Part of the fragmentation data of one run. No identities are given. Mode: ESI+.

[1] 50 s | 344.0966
#Mass	I
344.0924	1000
152.0460	586
182.0471	453
105.0161	251
296.0406	187
159.0788	177
163.0781	172
154.0461	167
210.0413	158
310.2146	153

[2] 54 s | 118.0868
#Mass	I
118.0840	1000
114.5250	126

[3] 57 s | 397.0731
#Mass	I
397.0698	1000
127.0413	195
197.0804	159
119.0461	134
135.0486	119
198.0788	105
168.0728	101
203.0116	101
237.0273	101
389.0404	87

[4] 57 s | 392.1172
#Mass	I
127.0403	1000
375.0912	211
323.1194	99
339.0672	86
327.1613	76
179.0751	68
330.1241	68
183.9515	65
251.0493	65
130.0553	59

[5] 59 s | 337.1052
#Mass	I
337.1028	1000
145.0487	73
156.0371	68
168.8343	62
229.0564	60
155.0319	51
138.0281	47
267.0562	43
317.0425	41
177.0221	40

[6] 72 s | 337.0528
#Mass	I
337.0532	1000
155.0684	35
285.0739	34
305.0312	30
171.0717	28
212.1056	27
177.0760	26
291.7270	26
122.0254	25
318.0710	25

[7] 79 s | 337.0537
#Mass	I
337.0535	1000
151.1067	93
249.0661	73
188.0684	71
265.0154	71
215.0120	69
254.0387	66
167.0470	64
284.1054	60
105.0313	58

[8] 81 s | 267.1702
#Mass	I
177.0567	1000
178.0580	939
267.1674	700
137.0576	668
145.0285	382
265.1536	254
179.0693	211
146.0350	179
250.1323	171
149.0568	132

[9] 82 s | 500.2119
#Mass	I
137.0592	1000
303.1229	513
138.0615	104
273.1079	81
179.0685	79
304.1259	67
147.0417	53
303.0733	45
285.1025	44

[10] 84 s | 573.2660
#Mass	I
265.1550	1000
177.0553	622
266.1588	176
178.0600	74
145.0297	60
248.1297	43

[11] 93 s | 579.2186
#Mass	I
265.1551	1000
177.0549	571
266.1571	158
145.0279	67
178.0591	64
248.1269	49

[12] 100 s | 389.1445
#Mass	I
177.0551	1000
227.0919	380
145.0277	179
178.0581	121
181.0492	78
155.0701	65
149.0596	59

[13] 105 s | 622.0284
#Mass	I
619.1633	1000
622.0278	760
620.1763	314
331.1017	92
483.1104	73
540.0068	63
393.9703	54
247.9308	48

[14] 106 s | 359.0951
#Mass	I
336.0803	1000
318.0679	454
153.0181	444
345.0304	237
259.0484	224
327.0819	203
85.0301	163
177.0532	156
235.9652	153
154.0215	146

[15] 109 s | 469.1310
#Mass	I
469.1377	1000
243.0648	266
127.0388	241
177.0522	216
181.0474	180
203.1047	144
175.1253	140
231.0567	137
81.0480	122
91.0541	119

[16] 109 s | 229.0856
#Mass	I
229.0862	1000
214.0633	182
127.0397	149
86.0968	132
181.9531	132
155.0758	119
173.0125	103
117.0622	96
173.0896	96
160.0418	93

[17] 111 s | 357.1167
#Mass	I
177.0555	1000
357.1159	327
145.0289	195
317.0627	162
275.0497	120
339.1046	102
287.0340	100
107.0448	60
127.0384	60
178.0587	53

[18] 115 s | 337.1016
#Mass	I
337.1028	1000
294.0628	113
207.0687	102
178.0476	90
237.0300	87
147.0433	85
307.0701	81
219.0149	79
160.1024	75
310.0952	70

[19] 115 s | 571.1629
#Mass	I
571.1594	1000
181.0496	986
409.1062	586
343.1018	398
325.1006	155
162.0656	147
177.0585	144
197.0782	131
247.1290	128
145.0214	123

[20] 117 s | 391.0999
#Mass	I
391.0987	1000
375.7271	210
319.0755	205
365.0586	177
360.1674	117
110.0743	105
173.1283	100
230.1548	95
389.1226	95
86.0953	93

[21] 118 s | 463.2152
#Mass	I
169.1227	1000
331.1787	356
145.0471	113
179.1080	96
170.1236	73
159.0877	72
460.3069	70
422.1824	65
153.0644	63
231.0667	60

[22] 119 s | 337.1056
#Mass	I
337.1048	1000
335.2082	642
177.0569	444
248.1311	123
207.0722	99
249.1301	75
177.0260	65
235.0971	59
228.0702	57
296.0787	54

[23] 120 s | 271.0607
#Mass	I
120.0808	1000
206.0803	401
271.0602	387
253.0895	254
252.0866	193
249.0657	181
188.0692	179
146.0613	167
166.0881	163
264.0549	162

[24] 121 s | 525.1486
#Mass	I
274.0691	1000
209.0808	488
249.0765	192
191.0706	188
219.0674	177
373.1277	148
167.0696	144
385.1266	143
192.0774	134
177.0562	82

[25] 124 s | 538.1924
#Mass	I
538.1963	1000
247.1301	843
207.0650	766
177.0550	458
355.1208	444
161.0959	361
152.0695	343
248.1391	308
325.1046	308
265.1391	271

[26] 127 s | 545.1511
#Mass	I
207.0651	1000
542.1654	441
175.0396	261
147.0445	153
208.0685	149
177.0557	140
543.1675	129
369.1215	113
395.1096	84
351.1104	74

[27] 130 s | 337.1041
#Mass	I
337.1052	1000
127.0401	465
91.0542	228
231.0523	100
199.0585	88
127.1182	74
269.0111	69
213.0367	66
92.0554	57
145.0317	47

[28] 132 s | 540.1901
#Mass	I
209.0811	1000
177.0544	180
153.0185	151
210.0832	142
149.0598	125
181.0871	116
121.0641	58
251.0947	55
191.0710	52
289.0687	52

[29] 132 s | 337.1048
#Mass	I
337.1036	1000
91.0551	185
177.0575	90
131.0513	88
317.0814	79
167.0692	70
253.9794	60
189.0875	58
193.0508	58
252.9742	56

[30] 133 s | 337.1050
#Mass	I
337.1069	1000
91.0551	120
177.0529	117
85.0298	113
127.0397	89
166.0478	67
150.0545	62
216.0281	57
317.0659	57
310.0812	55

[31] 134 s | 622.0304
#Mass	I
622.0275	1000
540.0120	108
207.0645	99
455.9801	82
177.0611	60
477.9742	47
224.9805	44
558.0272	43
381.0927	42
413.9862	38

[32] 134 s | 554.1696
#Mass	I
209.0814	1000
223.0585	376
177.0555	242
167.0701	149
149.0596	122
210.0857	103
195.0663	89
207.0618	79
511.1423	70
151.0411	61

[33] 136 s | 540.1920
#Mass	I
209.0815	1000
177.0550	140
210.0820	128
149.0608	116
181.0876	77
229.0862	57
125.0621	50
223.0407	48
507.4956	45

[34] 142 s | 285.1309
#Mass	I
285.1303	1000
203.0290	101
127.0429	87
118.0884	81
187.0300	81
279.0600	81
188.9497	72
145.0229	70
187.1489	70
166.0358	67

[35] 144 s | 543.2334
#Mass	I
543.2336	1000
177.0550	328
160.0750	128
207.0681	56
175.0733	53
145.0275	49
308.1306	46
336.1163	36
507.5016	34
516.5001	33

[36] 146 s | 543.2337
#Mass	I
543.2339	1000
498.4953	345
507.5064	339
541.2249	291
177.0599	223
384.1374	147
498.9938	144
413.9448	128
137.0592	122
209.0719	116

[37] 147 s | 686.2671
#Mass	I
249.1117	1000
325.1060	580
177.0532	387
267.1232	342
250.1152	289
205.0464	226
497.1710	211
219.1022	199
326.1100	189
149.0614	179

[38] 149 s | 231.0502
#Mass	I
127.0403	1000
231.0537	637
97.0302	448
99.0472	267
105.0180	230
109.0270	222
81.0295	148
214.0459	144
128.0445	130
229.0701	107

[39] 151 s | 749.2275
#Mass	I
749.2329	1000
331.1035	89
337.1086	63
175.0327	54
177.0565	50
477.1873	50
524.4223	50
505.0998	48
439.0829	45
153.0541	43

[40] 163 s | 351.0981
#Mass	I
310.0720	1000
328.0859	618
273.0763	512
153.0183	430
347.0444	370
319.0785	304
340.0899	254
255.0546	236
85.0280	210
305.0322	196

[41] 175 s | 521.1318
#Mass	I
207.0642	1000
175.0395	242
181.0494	111
147.0434	109
208.0679	101
273.0767	69
119.0505	58
179.0717	42

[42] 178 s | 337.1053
#Mass	I
337.1022	1000
177.0556	137
207.0659	101
329.3976	62
232.0124	60
161.0619	57
175.0123	48
299.1971	48
299.0992	45
313.0570	45

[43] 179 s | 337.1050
#Mass	I
337.1025	1000
177.0532	205
317.0657	72
109.0078	71
293.0844	67
134.0776	64
137.0236	62
176.0380	57
258.0171	57
259.0101	53

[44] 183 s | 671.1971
#Mass	I
355.1162	1000
201.0552	527
177.0532	402
458.1417	290
153.0560	277
356.1203	253
488.1605	247
337.1073	244
201.1217	204
325.1035	189

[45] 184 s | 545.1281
#Mass	I
545.1229	1000
224.1066	343
507.4962	198
177.0593	172
207.0658	119
176.0434	112
527.1099	88
145.0299	76
348.9621	76
509.5042	75

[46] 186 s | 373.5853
#Mass	I
273.0773	1000
153.0182	510
147.0444	186
365.0770	184
274.0768	182
203.0244	165
185.0155	95
317.0583	87
170.9969	83
237.0320	82

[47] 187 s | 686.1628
#Mass	I
273.0757	1000
295.0597	385
417.1018	260
274.0807	209
153.0171	192
129.0543	186
667.1929	176
521.1309	138
645.1821	135
85.0281	124

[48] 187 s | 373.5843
#Mass	I
273.0760	1000
153.0182	570
274.0792	222
365.0765	157
219.0230	132
317.0562	82
185.0184	78
167.0720	72
131.0531	70
317.0896	63

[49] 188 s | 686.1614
#Mass	I
295.0583	1000
273.0746	911
667.1981	479
471.1463	368
167.0694	227
249.0544	206
355.1255	203
379.0457	172
175.0418	160
307.0972	160

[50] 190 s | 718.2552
#Mass	I
209.0808	1000
387.1461	771
191.0706	406
151.0405	198
388.1488	151
210.0838	116
149.0599	114
137.0597	92
355.1201	79
181.0497	78

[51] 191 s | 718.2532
#Mass	I
209.0814	1000
387.1426	637
191.0710	368
388.1467	229
210.0861	202
271.0627	199
151.0385	188
417.1547	188
181.0523	145
137.0600	121

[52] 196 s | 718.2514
#Mass	I
209.0803	1000
387.1457	718
191.0715	328
325.1061	270
355.1129	222
137.0592	203
177.0545	189
304.0920	175
303.0851	169
417.1589	142

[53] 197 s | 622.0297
#Mass	I
622.0303	1000
207.0652	310
317.1013	250
540.0068	116
317.0699	104
477.9892	79
353.1030	70
302.0484	67
369.1143	67
129.0556	63

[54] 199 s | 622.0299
#Mass	I
622.0286	1000
207.0658	145
540.0055	92
146.0762	63
393.9710	52
317.0626	50
325.1026	50
558.0181	49
355.1232	48
413.9693	42

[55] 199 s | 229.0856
#Mass	I
229.0880	1000
175.0425	199
211.1376	179
214.0623	176
98.9838	140
155.0647	114
114.9557	104
186.9596	85
188.0396	85
105.0384	81

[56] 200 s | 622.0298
#Mass	I
622.0305	1000
207.0650	132
540.0064	81
245.9379	79
325.1131	71
329.9585	60
269.9276	51
331.9568	45
477.9883	45
315.0918	44

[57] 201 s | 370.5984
#Mass	I
207.0646	1000
175.0344	513
162.0661	286
265.0892	230
219.0209	186
351.1112	171
81.0342	167
266.0937	167
303.1468	167
208.0714	164

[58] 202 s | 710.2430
#Mass	I
500.1547	1000
153.0536	787
468.1275	757
530.1600	506
353.0995	458
293.0838	279
501.1652	272
201.0596	260
337.1136	255
469.1405	207

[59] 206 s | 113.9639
#Mass	I
113.9634	1000
90.9483	894
90.9233	106

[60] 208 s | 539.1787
#Mass	I
121.0279	1000
207.0645	545
539.1760	432
377.1198	221
519.0081	199
498.4855	168
208.0695	154
536.1783	146
177.0508	121
324.0628	121

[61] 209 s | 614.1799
#Mass	I
287.0949	1000
153.0200	520
331.0968	379
433.1568	365
460.1237	321
147.0624	271
483.1250	242
361.0693	238
85.0277	224
471.1287	213

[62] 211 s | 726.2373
#Mass	I
353.1025	1000
579.1841	660
207.0669	596
321.0773	529
365.0991	356
383.1190	271
354.1021	258
369.1202	252
355.1152	246
580.1925	195

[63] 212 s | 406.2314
#Mass	I
406.2352	1000
392.2368	881
86.0973	812
159.0948	761
349.6884	720
285.1698	321
398.2126	321
350.1908	271
268.1460	257
155.1193	252

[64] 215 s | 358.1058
#Mass	I
335.0920	1000
317.0786	582
287.0893	499
326.0844	359
153.0159	274
243.0179	199
85.0293	182
343.0476	163
161.0600	148
253.0549	133

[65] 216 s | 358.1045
#Mass	I
335.0826	1000
317.0757	721
326.0845	646
287.0928	568
338.1073	524
153.0155	502
129.0563	406
161.0551	349
85.0285	306
237.0268	288

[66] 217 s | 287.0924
#Mass	I
153.0183	1000
287.0952	867
161.0615	347
229.0882	135
113.0634	89
116.9855	87
187.0656	82
177.0512	77
191.1067	74
235.0126	71

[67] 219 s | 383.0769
#Mass	I
105.0317	1000
383.0743	516
335.0982	142
137.0601	139
290.0686	132
77.0400	123
83.0112	103
368.2765	100
286.1122	94
297.1116	87

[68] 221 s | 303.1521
#Mass	I
303.1525	1000
294.1451	154
288.1426	66
176.0767	54
187.0683	41
282.1634	41
81.0697	37
153.0057	35
245.1131	34
239.0237	32

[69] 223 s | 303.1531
#Mass	I
303.1543	1000
294.1472	111
265.1092	39
288.1493	35
256.1026	18
289.1517	17
191.0807	16
137.0587	15
274.1414	13
242.1033	13

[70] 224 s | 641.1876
#Mass	I
325.1072	1000
326.1118	226
487.1668	192
265.0851	138
307.0928	105
303.1533	103
201.0573	100
638.2443	76
293.0793	69
469.1456	53

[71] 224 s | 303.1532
#Mass	I
303.1523	1000
294.1482	133
288.1485	52
265.1073	28
279.1530	16
297.1520	14
289.1489	14
198.0697	13
207.0686	13
213.0565	13

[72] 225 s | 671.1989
#Mass	I
337.1056	1000
355.1185	923
305.0802	570
325.1055	528
201.0519	462
303.1536	324
137.0607	248
293.0845	245
517.1680	203
207.0601	198

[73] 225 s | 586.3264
#Mass	I
567.3460	1000
586.3230	561
571.3232	447
568.3547	398
561.3377	373
355.1989	322
224.1029	266
327.2053	243
303.1546	230
242.1128	225

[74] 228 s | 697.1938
#Mass	I
391.1033	1000
392.1049	299
361.0545	179
697.1914	162
177.0548	108
367.1190	101
365.0944	91
293.0842	79
325.1057	74
337.1120	74

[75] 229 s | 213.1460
#Mass	I
213.1467	1000
202.0978	124
210.0493	120
125.9882	107
168.0546	107
120.0505	103
83.0253	100
131.9222	86
85.1029	82
171.9385	82

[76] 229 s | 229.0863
#Mass	I
229.0841	1000
175.0377	167
211.1005	155
145.9314	124
201.0933	112
186.9751	92
124.0835	80
187.0431	80
188.0508	80
146.9622	72

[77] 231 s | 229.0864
#Mass	I
229.0879	1000
175.0410	275
211.0790	112
187.0420	79
186.9544	62
204.9657	58
159.0342	56
160.0438	50
173.0940	48
199.0420	46

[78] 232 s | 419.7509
#Mass	I
419.7495	1000
297.6948	373
346.2162	252
406.2540	221
363.2072	197
241.1471	140
249.0718	129
283.6875	127
363.7191	116
371.2331	114

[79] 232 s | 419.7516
#Mass	I
419.7498	1000
346.2173	823
405.7563	313
363.2099	271
346.7154	217
297.6883	193
371.7245	133
371.2251	131
298.1897	127
284.1872	106

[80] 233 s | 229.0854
#Mass	I
229.0836	1000
175.0383	267
187.0464	156
187.0749	153
167.0875	91
195.1352	85
84.9600	81
214.0607	81
145.0983	75
205.9675	72

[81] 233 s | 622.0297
#Mass	I
622.0281	1000
325.1083	156
326.1108	81
455.9851	65
413.9829	60
411.9883	57
619.2086	56
293.0729	53
477.9812	50
241.9492	49

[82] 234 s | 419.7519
#Mass	I
419.7495	1000
405.7567	776
363.2078	392
346.2150	230
217.1337	137
371.2298	135
384.2314	133
105.0314	114
269.1732	112
356.2495	112

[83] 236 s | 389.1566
#Mass	I
389.1589	1000
130.0642	124
298.1212	106
102.0492	83
151.0757	78
259.0587	78
292.8235	75
377.6791	75
292.8715	73
167.0737	70

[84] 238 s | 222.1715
#Mass	I
87.0439	1000
205.1405	676
161.0575	103
198.9765	103
88.0463	99
208.0167	99
203.1347	85
165.1552	66

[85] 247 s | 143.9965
#Mass	I
104.0103	1000
143.9972	744
127.0361	693
122.0225	641
84.9600	513

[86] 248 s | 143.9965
#Mass	I
122.0207	1000
143.9974	483
85.0669	360
120.9768	337
84.9597	315
97.0220	303
100.0755	292
88.9919	213
127.0761	202
125.0229	180

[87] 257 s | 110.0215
#Mass	I
96.0094	1000
99.0123	665
87.0062	471
86.0056	188
89.9551	135

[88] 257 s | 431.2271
#Mass	I
431.2308	1000
187.0981	294
111.0456	255
245.1354	234
129.0568	195
253.9691	165
263.0979	160
167.0662	143
363.0005	121
101.0500	108

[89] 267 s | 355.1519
#Mass	I
355.1515	1000
353.2272	115
185.0200	21
86.0960	20
164.0358	13
163.0362	12
333.6765	9
193.1172	9
121.0803	8
189.1382	8

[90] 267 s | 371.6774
#Mass	I
371.6774	1000
327.6508	158
349.6652	135
362.6721	68
340.6584	67
341.1670	50
335.6685	42
350.1660	40
326.6631	35
328.1518	34

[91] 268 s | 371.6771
#Mass	I
371.6768	1000
349.6640	150
350.1661	85
362.6692	77
327.1573	52
327.6613	49
335.6624	47
326.6732	37
328.1558	37
341.6619	36

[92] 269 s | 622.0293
#Mass	I
622.0311	1000
207.0646	110
413.9771	62
477.9934	53
254.9249	42
475.9802	38
245.9324	36
395.0339	36
243.1075	35
248.9138	35

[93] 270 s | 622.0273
#Mass	I
622.0278	1000
395.1160	113
540.0232	67
393.9686	57
248.9240	46
455.9891	40
316.7057	35
269.9345	34
290.9242	33
268.1391	32

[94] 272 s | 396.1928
#Mass	I
396.1915	1000
382.1947	117
382.6953	67
387.6778	56
297.1414	34
387.1927	30
373.1825	27
374.1793	24
339.6511	23
325.6517	21

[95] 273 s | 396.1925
#Mass	I
396.1927	1000
382.1959	123
387.6794	82
382.6951	37
387.1917	34
373.1883	30
325.1556	28
388.1801	26
333.6708	24
306.1440	20

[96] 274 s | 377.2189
#Mass	I
86.0962	1000
143.1171	375
320.6764	315
217.1358	226
226.1195	160
278.1664	158
171.1030	116
363.2297	116
377.2144	114
162.8239	107

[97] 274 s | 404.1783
#Mass	I
404.1772	1000
86.0965	59
135.1156	52
271.0614	50
333.1386	50
228.0702	44
229.1007	44
249.0895	44
189.0523	43
293.0918	43

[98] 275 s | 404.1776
#Mass	I
404.1793	1000
395.6607	64
372.6784	58
135.0903	49
368.1013	49
304.1444	47
278.1240	44
349.0921	44
318.8987	43
358.8767	42

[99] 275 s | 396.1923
#Mass	I
396.1931	1000
382.1977	54
387.6837	51
326.1597	29
288.1421	20
269.2824	19
373.6841	17
285.0063	15
308.1395	14
388.7108	13

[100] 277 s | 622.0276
#Mass	I
622.0268	1000
339.2290	108
289.9399	80
540.0381	79
327.9650	68
274.9315	61
477.9814	60
540.0057	56
271.9311	55
270.9822	50

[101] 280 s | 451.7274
#Mass	I
451.7275	1000
345.6689	73
437.7278	62
221.0968	47
212.0957	45
189.1168	43
381.6859	33
307.0219	30
359.1424	27
191.0953	27

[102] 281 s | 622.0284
#Mass	I
622.0336	1000
207.0655	125
393.9702	86
540.0018	68
476.0069	66
395.9612	46
558.0183	43
356.1304	40
455.9920	39
477.9931	38

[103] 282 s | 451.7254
#Mass	I
451.7276	1000
437.7348	34
381.1866	33
319.1509	28
243.1101	26
443.2016	25
402.2103	23
315.1425	22
324.1481	21
420.7010	19

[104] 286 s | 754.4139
#Mass	I
754.4141	1000
397.2101	149
227.1027	138
510.2913	95
340.1883	84
471.2248	82
199.1101	79
641.3257	68
217.1361	61
642.3329	34

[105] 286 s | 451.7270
#Mass	I
451.7287	1000
437.7296	91
388.1969	77
235.0916	53
318.1614	50
415.7037	46
331.6717	36
376.1280	36
226.0867	35
368.1810	35

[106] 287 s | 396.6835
#Mass	I
396.6881	1000
173.9996	83
291.1143	78
127.1022	70
325.1497	65
382.6837	65
182.9706	61
383.1708	61
382.2096	59
239.1094	57

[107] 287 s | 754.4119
#Mass	I
754.4141	1000
227.1084	381
397.2032	241
641.3290	201
217.1325	192
510.2817	169
313.1992	140
337.1060	138
268.1686	123
482.2938	120

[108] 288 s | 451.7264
#Mass	I
451.7249	1000
437.7269	84
272.1428	62
367.2159	55
444.3540	52
336.9973	48
409.1338	46
338.9909	43
196.0886	41
301.1725	41

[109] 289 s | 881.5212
#Mass	I
864.4927	1000
865.5063	654
450.2707	262
493.3087	178
523.3160	165
765.4323	153
581.3153	150
415.2389	128
337.1577	122
179.0746	109

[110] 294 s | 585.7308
#Mass	I
585.7319	1000
130.0643	135
159.0925	115
450.6784	58
577.7336	51
423.1825	50
550.2405	46
571.7347	45
528.2288	44
492.6785	44

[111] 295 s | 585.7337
#Mass	I
585.7343	1000
130.0649	142
493.1951	100
492.6888	96
577.2238	59
576.7285	57
129.1006	56
529.1944	50
484.1862	47
376.6988	45

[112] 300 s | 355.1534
#Mass	I
203.0338	1000
204.0442	220
330.0191	163
147.0451	150
305.0923	150
176.9763	145
269.0887	141
263.1162	137
153.1343	132
215.0302	115

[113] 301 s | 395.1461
#Mass	I
395.1443	1000
377.3116	73
193.1261	59
163.0368	55
232.9556	55
343.3920	55
194.1268	52
387.9344	52
242.0153	48
294.9610	48

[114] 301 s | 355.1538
#Mass	I
355.1509	1000
203.0314	444
353.1351	302
135.1180	234
308.0290	200
315.8919	151
294.9934	122
147.0444	117
309.0010	112
312.8726	112

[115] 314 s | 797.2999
#Mass	I
395.1686	1000
396.1722	226
425.1222	117
426.1288	64

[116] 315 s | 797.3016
#Mass	I
395.1674	1000
425.1224	201
396.1718	155
426.1241	58

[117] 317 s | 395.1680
#Mass	I
395.1702	1000
377.3292	45
177.0808	26
135.0018	24
193.1140	24
347.1877	24
172.0905	23
221.0779	23
355.0252	22
149.0550	20

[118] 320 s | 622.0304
#Mass	I
622.0295	1000
409.1587	344
401.1290	242
475.9943	123
331.9551	84
477.9884	76
109.0271	67
402.1251	62
393.9767	61
351.9527	58

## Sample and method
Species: Citrus sinensis
MS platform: maXis 4G
Preparation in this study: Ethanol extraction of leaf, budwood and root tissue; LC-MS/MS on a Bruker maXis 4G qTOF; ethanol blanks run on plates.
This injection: setting: orchard grove; strain: Ruby Red scion; extract: ethanol; disease rating: 4; material: Budwood; health: Sick; genotype: rootstock 897 (Cleo x Flying Dragon Trifoliate)
Dataset: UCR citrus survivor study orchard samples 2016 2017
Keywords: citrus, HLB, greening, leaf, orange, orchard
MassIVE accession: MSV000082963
